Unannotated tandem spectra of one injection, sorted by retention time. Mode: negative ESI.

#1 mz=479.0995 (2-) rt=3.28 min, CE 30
<moz>113.0240 145.0289 157.0134 160.0155 163.0397 175.0395 193.0518 268.0363 269.0443 270.0475 283.0593 285.0391 299.0547 351.0551 360.0752 382.0703 382.5733 391.0758 391.5773 397.0741 406.0809 431.0961 432.0985 461.1077 479.0978 513.1063 514.1085 689.1537</moz>
<height>24 13 5 5 5 23 15 7 100 12 4 11 17 13 5 23 6 19 8 6 10 39 8 9 39 29 6 11</height>

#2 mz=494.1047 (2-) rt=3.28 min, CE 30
<moz>113.0239 134.0365 139.0036 145.0282 157.0135 160.0159 175.0233 175.0397 193.0337 193.0516 269.0446 284.0313 285.0390 298.0459 299.0547 300.0584 318.0649 329.0646 351.0554 358.1371 375.0804 397.0749 397.5779 406.0812 406.5829 411.1325 446.0825 461.1065 462.1096 494.1044 509.0772 513.1069 527.0967 543.1135 689.1545 813.1700</moz>
<height>34 8 5 6 6 8 5 33 5 22 38 18 20 5 100 14 6 12 16 6 5 26 9 36 14 5 7 42 8 52 7 23 5 7 7 7</height>

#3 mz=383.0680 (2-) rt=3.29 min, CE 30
<moz>99.0084 113.0240 119.0497 145.0289 163.0394 175.0240 269.0442 270.0477 285.0392 333.0449 351.0552</moz>
<height>7 8 13 11 36 4 100 15 7 6 5</height>

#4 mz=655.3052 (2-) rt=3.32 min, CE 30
<moz>139.0704 161.0453 191.0556 205.0713 301.0348 559.2771 624.2892 624.7909 625.2937 625.7947 626.2949 937.4771 939.4843 957.4987 958.5041 1089.5381 1090.5436 1119.5538 1249.5774 1250.5886 1251.5930 1252.5964 1253.6005</moz>
<height>5 5 4 4 5 6 4 5 100 67 13 4 4 23 14 10 7 4 9 11 92 56 12</height>

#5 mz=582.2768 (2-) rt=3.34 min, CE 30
<moz>122.8403 131.0343 152.0108 165.0551 195.0653 399.0913 417.1011 552.2657 552.7680 973.4961 974.4960 1105.5386 1106.5409 1107.5431</moz>
<height>5 6 8 9 5 11 7 15 9 11 5 100 53 11</height>

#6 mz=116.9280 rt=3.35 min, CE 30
<moz>73.0292 99.0084 99.9254 116.9280</moz>
<height>13 2 4 100</height>

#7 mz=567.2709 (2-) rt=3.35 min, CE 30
<moz>119.0346 119.5058 131.0342 143.0344 163.0603 205.0708 537.2610 537.7633 567.2696 603.3885 631.3818 649.3911 763.4225 764.4249 807.4102 808.4194 943.4869 944.4906 953.4672 954.4776 1075.5276 1076.5304 1077.5267</moz>
<height>5 5 9 7 5 9 12 5 31 5 5 5 8 5 6 7 12 5 5 7 100 53 11</height>

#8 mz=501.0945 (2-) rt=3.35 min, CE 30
<moz>113.0240 145.0290 152.0110 157.0136 163.0394 175.0244 193.0338 284.0318 299.0178 299.0553 314.0417 315.0481 329.0651 330.0685 351.0553 399.0918 428.0760 509.0760 527.0864 673.1217 779.4178</moz>
<height>24 13 12 4 8 4 9 4 6 16 24 9 100 19 15 9 5 18 10 8 7</height>

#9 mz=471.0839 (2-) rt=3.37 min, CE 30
<moz>113.0239 145.0288 163.0394 193.0343 269.0442 270.0475 351.0551 509.0757 527.0864 673.1221</moz>
<height>12 6 5 5 100 13 8 13 7 9</height>

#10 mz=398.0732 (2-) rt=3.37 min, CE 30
<moz>85.0292 99.0084 113.0239 119.0498 145.0288 149.0450 152.0107 163.0394 175.0236 193.0510 223.1326 267.1590 269.0443 270.0471 284.0313 285.0380 299.0547 300.0581 333.0451 351.0550</moz>
<height>5 12 16 15 12 7 6 40 5 11 10 6 40 5 33 10 100 15 9 7</height>

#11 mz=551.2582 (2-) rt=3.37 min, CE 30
<moz>115.0397 119.0343 131.0341 139.0031 143.0343 145.0506 149.0449 157.0140 161.0449 163.0605 205.0706 247.0814 447.2311 447.7318 478.2295 520.2560 542.2525 542.7504 551.2576 601.3689 602.3760 619.3825 620.3841 627.3501 701.3881 715.4025 733.4113 734.4152 777.4053 778.4082 807.4161 877.4489 891.4634 953.4708 954.4738 955.4745</moz>
<height>1 1 2 1 2 1 2 1 1 2 3 1 1 1 1 1 3 1 100 2 1 2 1 1 1 1 3 1 3 1 1 1 1 11 5 1</height>

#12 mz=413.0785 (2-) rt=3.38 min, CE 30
<moz>96.9598 99.0084 113.0240 119.0498 145.0290 163.0394 164.0462 175.0238 193.0511 223.0604 256.9962 269.0443 270.0476 284.0312 299.0174 299.0549 300.0584 314.0418 315.0473 329.0652 330.0688 333.0447 351.0556</moz>
<height>15 15 23 16 15 43 7 8 12 16 7 60 8 12 8 41 6 28 9 100 15 16 9</height>

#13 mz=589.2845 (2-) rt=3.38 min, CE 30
<moz>124.3983 486.2445 486.7460 559.2734 559.7738 957.5021 958.5054 1119.5530 1120.5571 1121.5575</moz>
<height>5 10 5 12 7 9 4 100 56 12</height>

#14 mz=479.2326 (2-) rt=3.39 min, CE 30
<moz>101.0240 113.0239 119.0344 131.0345 139.0030 149.0449 157.0136 161.0450 479.2320 601.3733 602.3703 619.3857 620.3837 627.3517 701.3906 702.3876 733.4160 734.4107 763.4200 777.4017 778.4067 807.4132 808.4166 809.4191 810.4259</moz>
<height>21 19 7 7 2 10 3 2 100 6 4 6 5 2 3 2 4 5 2 6 8 45 46 13 3</height>

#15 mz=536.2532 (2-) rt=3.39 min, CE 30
<moz>113.0239 115.0395 131.0344 137.0238 143.0341 149.0449 152.0107 157.0133 163.0608 205.0706 399.0908 417.1006 527.2478 527.7495 536.2521 601.3721 602.3748 619.3823 620.3898 701.3854 733.4166 734.4195 777.4009 778.4049 861.4586 923.4596 924.4608 925.4666</moz>
<height>5 1 4 10 2 2 4 1 1 3 19 1 3 1 100 3 1 3 1 1 4 2 4 1 1 14 6 1</height>

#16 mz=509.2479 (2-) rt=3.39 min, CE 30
<moz>106.6118 113.0239 131.0342 299.0544 329.0685 479.2383 827.4410 828.4419 959.4807 960.4836 961.4811</moz>
<height>5 7 5 9 7 7 10 5 100 47 9</height>

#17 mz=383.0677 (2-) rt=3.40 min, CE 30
<moz>99.0084 113.0240 119.0498 145.0289 163.0394 269.0443 270.0477 333.0447 351.0552</moz>
<height>7 9 11 9 35 100 14 7 5</height>

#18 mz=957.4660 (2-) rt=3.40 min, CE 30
<moz>157.0135 619.3821 701.3843 733.4160 777.4022 778.4055 895.4657 896.4658 913.4769 957.4648 959.4653 1089.5343</moz>
<height>1 1 1 1 6 1 4 1 1 100 2 1</height>

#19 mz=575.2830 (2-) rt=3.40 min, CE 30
<moz>121.0639 121.1752 131.0348 205.0707 1089.5442 1090.5459 1091.5482 1092.5476</moz>
<height>5 5 5 6 100 99 42 10</height>

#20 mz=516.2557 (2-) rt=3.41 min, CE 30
<moz>108.1693 113.0240 249.0606 267.0714 309.0807 314.0415 329.0653 413.2149 413.7171 473.2007 486.2442 811.4464 973.4971 974.4988 975.5021</moz>
<height>4 16 19 16 6 5 19 6 4 11 6 9 100 51 10</height>

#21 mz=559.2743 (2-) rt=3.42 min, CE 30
<moz>117.7291 131.0346 205.0714 470.2329 486.2447 486.7474 559.2773 957.5024 958.5003 1059.5331 1060.5354 1061.5360</moz>
<height>5 7 5 4 27 12 16 17 9 100 54 10</height>

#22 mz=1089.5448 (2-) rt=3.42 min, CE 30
<moz>157.0134 163.0604 205.0707 605.4017 719.4346 763.4245 881.4875 1027.5442 1071.5343 1072.5327 1089.5422 1091.5332</moz>
<height>1 2 3 1 1 1 1 1 2 1 100 1</height>

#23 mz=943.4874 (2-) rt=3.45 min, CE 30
<moz>157.0135 509.0755 527.0974 605.4043 673.1231 763.4220 943.4854 1089.5480</moz>
<height>1 1 1 1 1 1 100 1</height>

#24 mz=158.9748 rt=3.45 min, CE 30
<moz>100.9332 101.9334</moz>
<height>100 6</height>

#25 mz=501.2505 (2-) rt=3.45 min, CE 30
<moz>104.8346 113.0241 284.0316 299.0544 329.0654 943.4860 944.4909 945.4901</moz>
<height>5 8 4 20 7 100 44 9</height>

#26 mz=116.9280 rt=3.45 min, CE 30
<moz>73.0292 74.0245 99.0084 99.9254 116.9280</moz>
<height>10 1 1 4 100</height>

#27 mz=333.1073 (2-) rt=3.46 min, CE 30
<moz>85.0292 87.0085 108.0214 109.0293 122.0607 151.0032 152.0109 161.1328 166.0501 172.1126 184.1121 201.1123 202.1225 205.1222 208.0473 216.1025 217.0735 231.0893 241.0978 246.1126 253.0978 259.1081 271.1076 285.0328 289.1178 315.0974 317.0240 318.0267 333.1075 399.0913 400.0955 417.1019 418.1039 579.2058 607.2004 608.2030</moz>
<height>7 11 8 7 7 8 75 16 10 8 8 15 11 7 9 8 21 10 13 67 9 17 94 10 13 7 17 11 77 70 13 100 15 17 33 10</height>

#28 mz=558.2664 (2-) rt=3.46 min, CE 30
<moz>119.0344 131.0345 139.0033 143.0343 161.0454 163.0603 205.0709 454.2353 469.3280 485.2372 485.7408 486.2438 527.2642 527.7668 549.2596 549.7655 558.2654 585.3766 615.3877 616.3955 633.3966 634.4001 715.3976 729.4199 747.4284 748.4340 791.4186 792.4247 891.4741 892.4736 937.4836 953.4702 954.4750 955.4788 957.4972 1059.5345</moz>
<height>2 2 1 3 1 3 4 2 1 2 1 1 2 1 4 2 100 1 4 1 4 1 2 1 4 2 5 2 2 1 1 9 4 1 1 2</height>

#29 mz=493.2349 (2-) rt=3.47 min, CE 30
<moz>113.0240 115.0395 119.0344 131.0343 143.0345 163.0605 205.0704 314.0415 329.0651 405.2001 411.1317 455.3138 462.2326 462.7355 469.2225 473.3250 474.3266 478.2292 478.7307 479.2326 484.2285 484.7299 485.3237 493.2341 503.3329 555.3281 587.3555 588.3600 617.3679 631.3475 632.3491 661.3556 779.4175 780.4240</moz>
<height>6 1 2 2 3 3 4 1 3 2 2 3 5 2 2 5 1 32 14 4 3 2 3 100 2 2 6 2 3 9 3 3 9 3</height>

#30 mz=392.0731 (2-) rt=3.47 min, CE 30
<moz>85.0292 99.0084 113.0239 121.0290 269.0443 299.0183 314.0417 315.0453 329.0652 330.0683 333.0453 487.0858</moz>
<height>9 33 13 63 5 9 33 6 100 15 6 9</height>

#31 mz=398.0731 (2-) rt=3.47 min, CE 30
<moz>99.0084 113.0240 134.0368 163.0394 193.0501 223.1329 267.1228 269.0443 270.0477 284.0314 299.0547 333.0447 351.0550</moz>
<height>8 10 8 9 28 16 6 100 14 6 22 8 4</height>

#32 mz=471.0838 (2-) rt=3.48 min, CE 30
<moz>99.0083 113.0239 145.0288 163.0392 193.0342 269.0442 270.0476 351.0548 509.0756 527.0869 673.1216</moz>
<height>4 17 6 4 6 100 14 9 12 6 6</height>

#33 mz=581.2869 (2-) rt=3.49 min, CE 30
<moz>122.6211 1103.5599 1104.5625 1105.5623</moz>
<height>5 100 56 10</height>

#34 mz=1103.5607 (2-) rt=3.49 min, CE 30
<moz>157.0134 161.0447 163.0604 205.0708 247.0813 473.3609 587.3917 619.4174 777.4392 895.5005 1041.5544 1085.5493 1086.5488 1103.5576 1105.5492</moz>
<height>1 1 2 3 1 1 1 1 1 1 1 2 1 100 1</height>

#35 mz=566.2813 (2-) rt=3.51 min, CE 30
<moz>119.2863 121.0292 131.0349 164.0713 225.0066 317.0535 357.1334 387.1431 1073.5483 1074.5502 1075.5502</moz>
<height>5 5 5 7 11 4 5 9 100 55 14</height>

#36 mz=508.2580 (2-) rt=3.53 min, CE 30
<moz>106.3920 113.0239 339.1792 455.3143 957.5012 958.5041 959.5064</moz>
<height>5 5 5 9 100 46 11</height>

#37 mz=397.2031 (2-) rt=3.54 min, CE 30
<moz>85.0292 89.0241 95.0136 99.0085 101.0240 113.0239 116.0110 131.0344 149.0447 157.0138 193.0497 269.0445 388.1984 397.2029 469.3328 619.3821 620.3887 645.3616 646.3652 647.3705 719.3965</moz>
<height>9 17 1 1 2 9 3 2 3 2 1 4 1 100 1 9 3 22 8 1 2</height>

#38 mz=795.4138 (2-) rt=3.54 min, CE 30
<moz>157.0135 175.0241 619.3817 620.3875 645.3624 719.3971 777.4055 795.4125 797.4225</moz>
<height>1 1 3 1 1 1 1 100 2</height>

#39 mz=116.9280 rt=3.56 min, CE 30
<moz>73.0292 99.0085 99.9254 116.9281</moz>
<height>12 1 4 100</height>

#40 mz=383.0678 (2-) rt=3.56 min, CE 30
<moz>85.0292 99.0084 113.0239 119.0497 145.0288 163.0394 173.0925 269.0442 270.0476 333.0449</moz>
<height>4 7 8 13 8 30 5 100 13 4</height>

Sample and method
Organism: Medicago sativa (alfalfa silage)
Acquired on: Thermo Orbitrap Exploris 120
Preparation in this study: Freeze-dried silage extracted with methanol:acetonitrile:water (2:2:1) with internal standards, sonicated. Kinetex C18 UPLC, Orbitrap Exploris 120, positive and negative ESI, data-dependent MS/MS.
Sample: material: alfalfa silage; treatment: no inoculation (water spray control); method: negative mode; chromatography: Reversed phase; Phenomenex Kinetex HILIC (50 x 2.1 mm, 2.6 μm); sample source: CK Silage
Title: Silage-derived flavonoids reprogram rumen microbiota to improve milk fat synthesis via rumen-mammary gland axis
